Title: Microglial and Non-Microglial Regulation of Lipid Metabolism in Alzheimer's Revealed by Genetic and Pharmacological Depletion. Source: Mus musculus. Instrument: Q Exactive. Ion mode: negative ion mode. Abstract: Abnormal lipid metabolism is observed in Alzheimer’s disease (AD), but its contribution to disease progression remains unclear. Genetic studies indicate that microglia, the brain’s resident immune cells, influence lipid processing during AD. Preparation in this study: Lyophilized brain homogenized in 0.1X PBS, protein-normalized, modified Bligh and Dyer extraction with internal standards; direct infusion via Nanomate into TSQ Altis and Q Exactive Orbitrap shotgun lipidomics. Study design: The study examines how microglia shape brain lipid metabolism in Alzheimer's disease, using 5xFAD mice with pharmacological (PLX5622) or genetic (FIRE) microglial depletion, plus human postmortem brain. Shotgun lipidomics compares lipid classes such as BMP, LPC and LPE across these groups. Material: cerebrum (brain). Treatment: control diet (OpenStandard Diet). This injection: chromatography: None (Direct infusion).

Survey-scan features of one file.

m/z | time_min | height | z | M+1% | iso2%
817.932 | 2.11 | 3.3e4 | - | - | -
627.450 | 2.11 | 3.1e4 | - | - | -
760.439 | 2.11 | 3.0e4 | - | - | -
867.929 | 2.11 | 2.9e4 | - | - | -
896.978 | 2.11 | 2.4e4 | - | - | -
565.437 | 2.12 | 3.0e5 | 1 | 35 | 30
692.940 | 2.12 | 2.3e5 | - | - | -
580.961 | 2.12 | 1.5e5 | 1 | 20 | -
725.935 | 2.12 | 1.4e5 | - | - | -
842.930 | 2.12 | 1.4e5 | - | - | -
790.936 | 2.12 | 1.3e5 | - | - | -
709.941 | 2.12 | 1.3e5 | - | - | -
942.923 | 2.12 | 1.1e5 | - | - | -
680.954 | 2.12 | 1.1e5 | - | - | -
908.921 | 2.12 | 1.1e5 | 1 | 26 | -
892.927 | 2.12 | 1.0e5 | - | - | -
958.917 | 2.12 | 9.7e4 | - | - | -
808.928 | 2.12 | 9.6e4 | 1 | 65 | -
975.918 | 2.12 | 8.5e4 | - | - | -
603.321 | 2.12 | 8.5e4 | 1 | 34 | -
991.913 | 2.12 | 6.9e4 | - | - | -
574.954 | 2.12 | 6.7e4 | 1 | 23 | -
693.442 | 2.12 | 6.2e4 | - | - | -
793.435 | 2.12 | 5.7e4 | - | - | -
634.946 | 2.12 | 5.6e4 | - | - | -
676.440 | 2.12 | 5.1e4 | 2 | 110 | -
780.948 | 2.12 | 5.1e4 | - | - | -
841.923 | 2.12 | 4.0e4 | - | - | -
734.938 | 2.12 | 4.0e4 | - | - | -
976.420 | 2.12 | 3.9e4 | - | - | -
840.932 | 2.12 | 3.5e4 | - | - | -
806.930 | 2.12 | 3.4e4 | - | - | -
684.942 | 2.12 | 3.3e4 | - | - | -
922.917 | 2.12 | 3.3e4 | - | - | -
883.923 | 2.12 | 3.2e4 | - | - | -
558.953 | 2.12 | 2.9e4 | - | - | -
983.916 | 2.12 | 2.7e4 | - | - | -
730.951 | 2.12 | 2.5e4 | - | - | -
560.298 | 2.12 | 2.4e4 | - | - | -
742.937 | 2.13 | 1.8e5 | - | - | -
